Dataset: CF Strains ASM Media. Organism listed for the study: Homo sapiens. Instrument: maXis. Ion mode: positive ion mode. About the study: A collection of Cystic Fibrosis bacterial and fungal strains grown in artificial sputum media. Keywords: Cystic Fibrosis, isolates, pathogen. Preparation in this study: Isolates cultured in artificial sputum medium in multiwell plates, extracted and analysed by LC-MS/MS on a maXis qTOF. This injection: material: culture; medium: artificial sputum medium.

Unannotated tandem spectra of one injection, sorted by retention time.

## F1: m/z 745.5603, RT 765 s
Mass RA
87.044 0.18
184.072 0.17
200.125 0.14
229.144 0.17
241.074 0.22
259.092 0.15
305.215 0.15
325.277 0.14
359.202 0.15
373.339 0.13
398.238 0.12
480.310 0.13
487.390 0.12
525.342 0.13
537.396 0.15
633.437 0.24
633.533 0.13
634.426 0.27
685.609 0.13
709.015 0.13
743.600 0.14
745.556 1.00

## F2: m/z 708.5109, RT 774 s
Mass RA
244.125 0.11
272.130 0.10
286.141 0.14
287.146 0.16
297.273 0.11
322.168 0.17
323.171 0.13
350.164 0.16
434.299 0.18
439.208 0.20
462.286 0.15
495.267 0.46
496.267 0.24
551.330 1.00
552.336 0.38
607.391 0.84
608.392 0.33
609.396 0.20
663.454 0.89
664.455 0.24
665.462 0.14
705.516 0.15

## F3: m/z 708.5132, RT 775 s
Mass RA
191.123 0.07
268.134 0.07
268.294 0.07
279.243 0.07
350.169 0.07
384.170 0.07
439.202 0.09
440.206 0.07
462.276 0.08
495.266 0.38
496.271 0.31
551.329 0.68
552.333 0.42
553.343 0.09
607.393 1.00
608.395 0.40
609.406 0.10
663.455 0.62
664.455 0.36
665.457 0.08
666.457 0.11
706.530 0.08

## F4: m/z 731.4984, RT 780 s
Mass RA
177.116 0.05
247.125 0.03
685.438 0.10
686.442 1.00
686.543 0.04
687.444 0.72
688.449 0.21
689.447 0.08

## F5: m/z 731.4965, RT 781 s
Mass RA
87.045 0.03
465.377 0.03
561.316 0.03
660.584 0.04
685.441 0.11
686.442 0.99
686.540 0.05
687.445 1.00
688.447 0.17
688.601 0.05
689.453 0.09
690.443 0.05
704.433 0.04
728.987 0.03

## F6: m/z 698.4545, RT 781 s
Mass RA
87.045 0.88
161.091 0.57
168.055 0.81
184.074 0.65
229.153 1.00
233.172 0.65
267.062 0.58
284.992 0.92
371.785 0.71
381.250 0.60
415.239 0.64
422.995 0.78
425.169 0.70
483.391 0.57
531.346 0.62
560.512 0.75
611.389 0.71
625.925 0.58
633.497 0.58
664.467 0.74
696.064 0.64
696.652 0.64

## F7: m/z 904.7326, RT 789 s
Mass RA
99.082 0.11
164.018 0.12
168.945 0.12
239.160 0.11
242.286 1.00
243.288 0.27
244.173 0.25
246.150 0.15
247.168 0.12
286.991 0.13
337.231 0.14
427.805 0.11
435.295 0.12
551.335 0.14
607.404 0.22
663.457 0.27
725.829 0.12
760.453 0.12
833.569 0.12
839.660 0.11
847.029 0.13
904.734 0.18

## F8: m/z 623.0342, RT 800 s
Mass RA
96.921 0.18
104.010 0.20
111.976 0.19
125.995 0.19
183.956 0.22
275.241 0.20
348.356 0.19
351.958 0.26
373.967 0.26
395.960 0.19
416.037 0.25
416.962 0.20
455.993 0.44
456.980 0.23
477.990 0.60
479.000 0.23
540.010 0.79
541.009 0.27
545.803 0.20
558.018 0.35
619.243 0.19
623.030 1.00

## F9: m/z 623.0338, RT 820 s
Mass RA
90.940 0.10
125.991 0.11
290.010 0.10
290.927 0.10
330.868 0.10
331.948 0.17
346.899 0.10
353.953 0.13
393.983 0.14
395.967 0.12
413.981 0.11
415.984 0.11
416.969 0.10
434.925 0.10
457.986 0.14
475.995 0.16
477.987 0.26
511.838 0.10
540.012 1.00
541.013 0.23
558.014 0.34
623.031 0.79

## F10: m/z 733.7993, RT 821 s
Mass RA
110.070 0.09
115.038 0.27
131.008 0.09
220.116 0.08
476.462 0.10
495.749 0.07
504.810 0.10
526.521 0.08
544.289 0.11
594.611 0.08
595.265 0.08
598.296 0.07
612.819 0.07
616.288 0.12
642.700 0.07
644.011 1.00
644.099 0.12
645.013 0.14
645.085 0.07
648.533 0.07
675.765 0.07
677.704 0.09
